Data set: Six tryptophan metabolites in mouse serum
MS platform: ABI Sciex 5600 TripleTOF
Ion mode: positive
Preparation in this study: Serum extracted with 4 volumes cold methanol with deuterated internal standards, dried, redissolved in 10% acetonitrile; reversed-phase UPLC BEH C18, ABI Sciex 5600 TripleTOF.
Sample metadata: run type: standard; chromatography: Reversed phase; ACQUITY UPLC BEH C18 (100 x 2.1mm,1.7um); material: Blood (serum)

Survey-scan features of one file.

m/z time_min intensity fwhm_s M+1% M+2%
833.649 13.21 8.6e2 34 - -
577.518 13.21 7.8e2 18 - -
798.534 13.21 7.4e2 26 - -
384.323 13.21 7.2e2 23 - -
397.833 13.21 6.5e2 34 - -
526.377 13.21 4.7e2 44 - -
834.092 13.25 1.1e3 31 - -
425.278 13.25 1.0e3 49 - -
504.344 13.25 9.7e2 21 - -
805.570 13.25 9.6e2 23 - -
338.169 13.25 8.7e2 26 - -
851.067 13.25 8.7e2 10 - -
841.573 13.25 8.6e2 28 - -
766.567 13.25 4.9e2 21 - -
849.054 13.25 3.6e2 31 - -
421.259 13.30 7.5e2 44 - -
792.705 13.30 6.1e2 31 - -
756.545 13.34 9.5e2 44 - -
828.565 13.34 8.3e2 34 - -
802.603 13.34 7.7e2 26 - -
776.596 13.34 5.0e2 18 - -
309.202 13.34 4.7e2 54 - -
186.221 13.34 2.8e2 31 - -
831.945 13.38 9.8e2 26 - -
447.256 13.38 5.4e2 21 - -
900.573 13.47 1.1e3 8 - -
909.502 13.47 7.7e2 16 - -
69.993 13.47 4.7e2 26 - -
122.096 13.51 1.1e3 114 - -
126.961 13.51 1.0e3 93 - -
828.602 13.51 1.0e3 44 - -
145.953 13.51 9.4e2 10 - -
320.168 13.51 5.3e2 18 - -
100.956 13.51 5.1e2 36 - -
397.331 13.56 1.0e3 47 - -
84.994 13.56 8.1e2 60 - -
407.756 13.60 8.1e2 18 - -
864.541 13.64 7.8e2 26 - -
860.617 13.69 1.1e3 23 - -
78.998 13.69 5.2e2 31 - -
508.364 13.73 1.1e3 28 - -
793.066 13.73 6.0e2 18 - -
443.332 13.73 5.1e2 13 - -
728.559 13.77 9.6e2 26 - -
867.653 13.77 8.4e2 21 - -
771.580 13.77 7.9e2 21 - -
98.960 13.77 7.6e2 36 - -
776.608 13.77 7.0e2 34 - -
56.011 13.77 3.2e2 13 - -
150.127 13.81 7.2e2 18 - -
341.178 13.86 9.0e2 36 - -
829.578 13.90 1.1e3 18 - -
792.597 13.90 1.1e3 23 - -
90.507 13.90 6.8e2 18 - -
118.087 13.90 4.4e2 34 - -
824.547 13.94 1.0e3 18 - -
124.085 13.94 9.8e2 18 - -
138.978 13.94 8.1e2 18 - -
143.959 13.99 7.4e2 47 - -
390.143 13.99 3.5e2 21 - -
794.553 14.03 1.1e3 23 - -
827.601 14.03 9.7e2 10 - -
385.342 14.03 2.2e2 28 - -
217.105 14.07 6.8e2 21 - -
184.983 14.07 4.7e2 21 - -
115.964 14.07 4.6e2 31 - -
145.954 14.12 4.2e2 39 - -
182.961 14.16 7.5e2 28 - -
421.268 14.20 9.8e2 18 - -
469.186 14.20 5.1e2 18 - -
383.977 14.20 4.7e2 28 - -
823.646 14.29 1.1e3 18 - -
149.022 14.29 8.8e2 23 - -
79.001 14.29 3.1e2 21 - -
184.072 14.33 7.6e2 21 - -
479.334 14.38 1.1e3 70 - -
108.080 14.38 6.6e2 34 - -
100.957 14.38 5.5e2 10 - -
126.958 14.42 8.0e2 16 - -
353.155 14.51 1.2e3 36 - -
404.789 14.51 1.1e3 31 - -
53.013 14.51 2.9e2 28 - -
759.605 14.55 9.9e2 39 - -
406.334 14.55 9.3e2 26 - -
725.527 14.59 9.5e2 26 - -
391.285 14.59 7.6e2 31 - -
98.000 14.59 7.0e2 21 - -
384.529 14.59 3.8e2 21 - -
399.773 14.63 1.1e3 18 - -
827.588 14.63 7.3e2 21 - -
145.956 14.63 6.2e2 31 - -
859.602 14.68 1.2e3 21 - -
447.770 14.68 9.5e2 21 - -
128.107 14.68 4.1e2 13 - -
632.274 14.76 1.1e3 21 - -
143.958 14.76 1.1e3 39 - -
390.013 14.85 3.6e2 23 - -
118.087 14.89 3.8e2 49 - -
250.178 14.98 7.0e2 39 - -
115.962 14.98 4.1e2 23 - -
